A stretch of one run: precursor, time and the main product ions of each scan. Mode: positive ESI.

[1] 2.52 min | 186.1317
<mz>186.1306 182.1291 181.9770 181.1253 170.9837 167.1168 164.1101 163.9606 163.9411 163.1165 162.9969 161.9675 161.0990 160.0083 159.0069 154.0518 146.1062 145.1037 142.0858 136.9299 127.0962 126.9880 115.0937 111.0477 104.0594 101.0713 90.9716 84.9601</mz>
<h>51 6 8 23 7 9 6 5 6 100 6 9 5 9 5 14 4 20 6 7 14 6 9 7 7 12 6 16</h>

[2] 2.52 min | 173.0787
<mz>173.0779 150.0147 149.9455 133.9265 132.0012 131.9290 130.0856</mz>
<h>100 29 16 11 22 5 10</h>

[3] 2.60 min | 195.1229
<mz>195.1190 191.9693 191.0618 190.9724 188.9522 177.1110 176.9901 173.0171 168.9812 151.0917 140.9493 138.1241 135.0407 134.0882 133.0867 133.0664 130.9995 98.9771 84.0330</mz>
<h>100 28 39 22 36 32 81 39 21 15 42 36 71 19 32 47 33 40 40</h>

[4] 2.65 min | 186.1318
<mz>186.1330 182.1296 181.9544 181.1261 177.0135 166.9758 164.9735 164.1166 163.1174 154.8988 145.9237 145.1055 144.0954 141.0549 130.0818 127.1094 114.9715 113.9464 110.0456 103.0563 93.0346 77.0070 75.0257</mz>
<h>34 9 10 17 5 10 12 17 100 13 9 19 12 9 9 12 7 8 10 12 10 13 24</h>

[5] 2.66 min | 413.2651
<mz>413.2646 411.2056 382.9892 367.7050 359.1219 354.1767 353.8608 349.7380 342.0370 335.0406 330.9386 313.0299 312.0362 311.0846 301.1067 288.9860 255.2155 254.2110 242.1248 241.1227 231.8863 195.9936 189.9958 178.9538 154.9792 144.0671 143.0881 142.0877</mz>
<h>100 4 4 4 4 4 3 4 3 5 4 3 4 3 3 4 23 96 4 7 5 4 6 5 4 8 13 9</h>

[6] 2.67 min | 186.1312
<mz>186.1288 181.1236 177.0121 176.0248 164.1170 163.1164 153.1253 145.1078 144.0001 127.0941 119.9855 119.9472 101.9626 84.9579 79.0198 75.0252</mz>
<h>17 41 9 7 17 100 11 11 9 9 10 6 7 6 5 15</h>

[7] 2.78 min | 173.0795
<mz>173.0765 169.0010 155.9761 151.9381 150.0128 149.9440 148.9999 148.9768 133.9682 133.9310 132.0061 130.0588 95.0821</mz>
<h>100 12 11 11 40 63 5 11 10 10 10 10 10</h>

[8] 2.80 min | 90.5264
<mz>88.0680 88.0231 87.0030 86.9545 79.0173 77.9977</mz>
<h>5 100 21 3 31 6</h>

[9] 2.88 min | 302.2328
<mz>302.2356 300.2201 285.1831 283.2165 260.9799 259.9447 256.2318 251.9250 245.8891 237.0825 236.8822 235.0874 230.9496 230.9260 226.8928 225.9775 216.0751 192.1125 191.1110 190.1089 188.0927 148.0858 146.9624 144.1022 130.0878 128.0734 126.0892 80.9509</mz>
<h>100 43 9 9 10 10 22 11 9 9 11 15 11 9 11 9 13 10 26 27 13 9 8 24 28 41 11 9</h>

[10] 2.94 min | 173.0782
<mz>173.0780 170.9679 154.9686 151.9304 150.0150 149.9416 137.9612 132.0045 131.9298 122.0178</mz>
<h>100 5 15 8 16 38 10 10 14 8</h>

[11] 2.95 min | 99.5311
<mz>98.0203 97.0097 96.0095 87.0034 86.0033 79.0160 77.9970</mz>
<h>12 11 100 52 12 21 17</h>

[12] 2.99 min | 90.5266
<mz>88.0234 87.0043 79.0188</mz>
<h>100 24 37</h>

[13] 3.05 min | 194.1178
<mz>194.1190 189.1154 179.0071 176.9825 167.0225 164.9811 153.9950 148.9281 140.9991 139.0489 136.0719 135.0449 119.0869 117.0900 115.9600</mz>
<h>100 7 12 6 9 7 5 5 7 7 7 25 7 9 9</h>

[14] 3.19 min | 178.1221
<mz>178.1243 159.0020 153.9721 149.0127 137.1258 131.0849 122.9665 119.0483 91.0520 85.9853</mz>
<h>100 4 5 5 9 5 8 14 4 8</h>

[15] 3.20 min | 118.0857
<mz>118.3586 118.0849 117.5473</mz>
<h>4 100 5</h>

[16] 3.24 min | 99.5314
<mz>96.0087 90.9482 90.0088 88.0227 87.0029</mz>
<h>100 10 11 13 25</h>

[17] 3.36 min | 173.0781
<mz>173.0770 162.9381 162.0645 157.0551 156.9608 151.9361 150.0162 149.9400 131.9993 131.9293 102.9495 74.9313</mz>
<h>100 6 9 10 6 9 34 16 7 17 6 7</h>

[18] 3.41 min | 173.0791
<mz>173.0791 169.9509 154.9707 150.9728 150.0157 149.9377 146.9957 133.9298 132.0051 131.9302 118.9147 108.9880 89.9759 76.9279</mz>
<h>100 10 9 8 32 15 18 7 9 10 7 11 11 13</h>

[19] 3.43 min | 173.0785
<mz>173.0791 168.0214 160.9932 155.1111 151.9367 151.0101 150.9785 150.0149 149.9394 133.9246 133.0086 132.9689 131.9339 126.0233 110.1052</mz>
<h>100 8 11 8 6 6 5 33 17 5 6 10 16 11 11</h>

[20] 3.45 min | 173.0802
<mz>173.0786 167.9527 153.9585 151.9334 150.0146 149.9405 147.1101 141.9973 132.0029 131.9287 113.9413 104.0104 90.9018</mz>
<h>100 19 8 15 29 25 14 15 33 18 5 22 8</h>

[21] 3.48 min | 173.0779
<mz>173.0778 171.0860 165.9905 153.0082 151.0131 150.0123 149.9402 132.0040 131.9326 130.0679 128.0607 84.9598</mz>
<h>100 6 8 9 8 45 27 21 26 7 7 5</h>

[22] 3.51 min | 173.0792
<mz>173.0784 167.9514 161.0009 155.0583 151.9336 150.8996 150.0143 149.9401 140.0357 136.9686 132.0012 131.9285 131.0287 131.0051 129.9884 128.0745 80.9504</mz>
<h>100 11 16 8 4 5 14 33 23 13 14 11 11 7 11 15 9</h>

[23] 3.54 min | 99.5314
<mz>96.0104 95.9940 88.0235 87.0031 85.9997 85.0040</mz>
<h>54 17 26 100 30 13</h>

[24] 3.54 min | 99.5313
<mz>98.0191 97.0264 97.0007 96.0085 90.9454 88.0050 87.0055 79.0161 78.0013</mz>
<h>17 14 19 100 16 23 58 17 18</h>

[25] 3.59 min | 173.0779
<mz>173.0766 169.9481 168.0286 165.0048 150.9641 150.0151 149.9418 132.9299 132.0091 131.9315 130.0587 122.0053</mz>
<h>100 4 8 6 8 26 26 6 7 13 7 12</h>

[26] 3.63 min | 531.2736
<mz>531.2730 522.5760 450.1147 437.1993 411.1978 398.2068 397.1971 381.1619 304.0605 264.1345 263.1255 217.1254 142.9964 133.0695 120.0883 119.0855 85.0286</mz>
<h>22 5 3 9 4 6 7 3 3 4 15 3 4 4 4 100 3</h>

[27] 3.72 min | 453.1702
<mz>453.1688 451.1988 407.2590 404.8965 391.0553 389.2692 378.9193 368.1050 362.1276 358.8623 352.8494 339.8680 338.1102 315.1822 308.9544 304.9046 299.0456 280.9039 242.9899 195.9685 162.0078</mz>
<h>100 13 6 6 4 15 7 14 7 13 10 9 9 10 8 7 9 9 7 10 10</h>

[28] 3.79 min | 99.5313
<mz>97.0282 96.0097 95.0123 88.0235 88.0004 87.0036 77.9998</mz>
<h>34 99 63 42 32 100 51</h>

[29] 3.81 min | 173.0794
<mz>173.0791 150.8988 150.0168 149.9337 134.9394 132.0042 131.9280 122.0217 120.9497</mz>
<h>100 6 12 15 10 6 13 11 8</h>

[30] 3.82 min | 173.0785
<mz>173.0809 169.9388 155.9971 153.9546 151.0167 150.0166 149.9406 140.9971 133.9141 132.8934 132.8729 131.9342 131.0831 130.0593 115.9638 112.9203 110.9741 84.0152 82.9789</mz>
<h>100 8 7 5 6 18 20 9 8 10 6 9 7 10 9 5 7 7 3</h>

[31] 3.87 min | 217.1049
<mz>217.1043 212.0022 200.0603 195.9744 195.0095 194.0087 193.9774 193.0039 182.9296 179.0019 177.0437 177.0072 176.9507 174.9936 170.9886 169.9966 167.0216 165.0023 162.1753 159.0151 149.0119 146.9952 143.9997 140.9964 133.9268 125.0320 101.0023 80.9484</mz>
<h>100 6 9 4 8 4 4 5 4 3 4 9 3 7 6 7 5 4 6 4 4 4 3 4 10 5 5 5</h>

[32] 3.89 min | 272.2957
<mz>272.2960 270.3140 262.1141 249.0408 225.0047 218.9256 214.9811 206.9289 202.0166 195.0168 194.8429 192.0436 177.0208 172.9510 168.0231 165.0271 147.0848 124.0340 116.9791 101.0076 97.9908 84.9586</mz>
<h>100 10 18 9 13 12 9 12 17 8 18 11 12 13 10 12 12 12 13 12 16 13</h>

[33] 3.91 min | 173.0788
<mz>173.0772 170.0459 151.9374 150.0151 149.9380 145.0770 140.9980 140.0245 133.9261 132.0056 131.9276 126.9751 126.0936 115.9499</mz>
<h>100 14 12 34 34 10 9 10 5 12 7 10 12 12</h>

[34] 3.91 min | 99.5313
<mz>97.0100 96.0106 87.0053 80.9714 79.0162</mz>
<h>46 89 100 29 54</h>

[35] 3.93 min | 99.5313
<mz>97.0266 96.0081 90.9451 87.0026 77.9973 76.9983 75.0266</mz>
<h>24 100 55 25 28 28 28</h>

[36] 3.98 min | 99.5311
<mz>97.0267 96.0097 87.0028 85.9913 77.9978</mz>
<h>36 81 100 16 19</h>

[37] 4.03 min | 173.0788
<mz>173.0782 168.9493 167.9532 151.9349 150.0129 149.9410 147.0011 146.9147 133.9225 132.0077 131.9344 130.0663 115.0403</mz>
<h>100 6 6 7 36 8 8 8 8 7 14 11 6</h>

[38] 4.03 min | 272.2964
<mz>272.2952 270.3045 266.9208 263.9776 254.2873 253.0154 229.0195 210.8178 208.0492 195.9874 192.8538 177.0109 171.0328 157.8887</mz>
<h>100 5 5 5 7 6 8 10 4 7 8 11 8 8</h>

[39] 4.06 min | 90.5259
<mz>90.5271 88.5248 88.1772 88.0231 87.5064 85.5232 79.0174 76.2401</mz>
<h>11 21 17 100 21 8 14 7</h>

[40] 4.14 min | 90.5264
<mz>89.0231 88.0233 87.0055 79.0112</mz>
<h>3 100 8 14</h>

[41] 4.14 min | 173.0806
<mz>173.0779 171.0190 161.9322 150.0102 149.9396 148.9767 132.9325 132.0704 132.0012 131.9322 131.0007 108.9606 99.0027</mz>
<h>100 13 18 11 42 14 12 9 8 21 13 8 13</h>

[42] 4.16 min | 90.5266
<mz>88.0236 87.2339 87.1712 87.0049 85.5214 79.0189</mz>
<h>100 7 6 19 7 35</h>

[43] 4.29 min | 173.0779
<mz>173.0789 161.0352 153.9435 150.0147 149.9404 132.8877 131.9762 125.9653 84.9602</mz>
<h>100 8 7 36 32 7 9 5 5</h>

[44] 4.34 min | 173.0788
<mz>173.0781 166.0378 150.0174 143.9942 138.9352 133.0027 132.8919 132.0026 131.9744 131.9321 131.0365 130.0636 126.9683 126.0964</mz>
<h>100 10 6 7 6 6 9 7 4 13 14 12 4 5</h>

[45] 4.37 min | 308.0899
<mz>304.0703 303.0841 303.0556 301.9200 300.0898 298.0180 297.9123 292.1107 291.2292 286.0775 285.0706 283.8049 271.1272 267.0589 238.9397 221.0564 216.9655 192.8897 190.9865 176.9013 152.0423 151.1191 151.0410 80.9471</mz>
<h>6 5 8 11 11 12 8 7 8 13 100 5 7 6 14 11 10 6 11 7 11 11 9 6</h>

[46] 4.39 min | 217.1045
<mz>217.1045 212.9965 196.0663 195.0217 191.9516 175.8812 172.0837 151.9392 147.0803 135.9625 131.0005 128.9468 88.9462 75.0459 74.9295</mz>
<h>100 6 7 7 7 4 9 6 11 6 11 10 8 6 8</h>

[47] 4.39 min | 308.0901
<mz>308.0894 303.0876 300.9563 296.0389 290.9951 287.0735 285.0724 274.8647 272.9547 268.8975 264.2906 261.0397 250.8033 233.9641 227.1491 220.9916 218.8625 206.9792 206.0841 199.8923 171.0476 150.9397 150.8532 145.0246 140.0642 136.9313 121.0304 81.0704</mz>
<h>27 32 10 10 10 14 100 7 9 10 10 9 11 13 17 11 9 8 15 10 9 8 10 8 9 13 15 11</h>

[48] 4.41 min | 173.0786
<mz>173.0796 168.9855 164.0291 154.0518 150.0147 149.9324 132.9766 131.9300 131.0228 130.9650 114.9363</mz>
<h>100 7 7 12 29 11 10 9 9 10 8</h>

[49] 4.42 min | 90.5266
<mz>90.5283 88.0233 87.2964 87.0041 85.5215 79.0165 76.5153</mz>
<h>6 100 3 22 7 11 12</h>

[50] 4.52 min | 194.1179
<mz>194.1199 188.9592 176.9704 159.0094 152.9302 152.8990 141.0323 135.0408 133.0852 89.0593 80.9434</mz>
<h>100 9 6 9 14 5 11 44 11 9 10</h>

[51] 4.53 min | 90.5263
<mz>88.0227 87.0060 86.9898 79.0185</mz>
<h>100 29 5 28</h>

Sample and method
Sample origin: Mus musculus
Mass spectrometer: maXis
Preparation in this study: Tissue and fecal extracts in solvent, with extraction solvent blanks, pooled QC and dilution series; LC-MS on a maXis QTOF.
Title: CalTech murine model autism study
Accession: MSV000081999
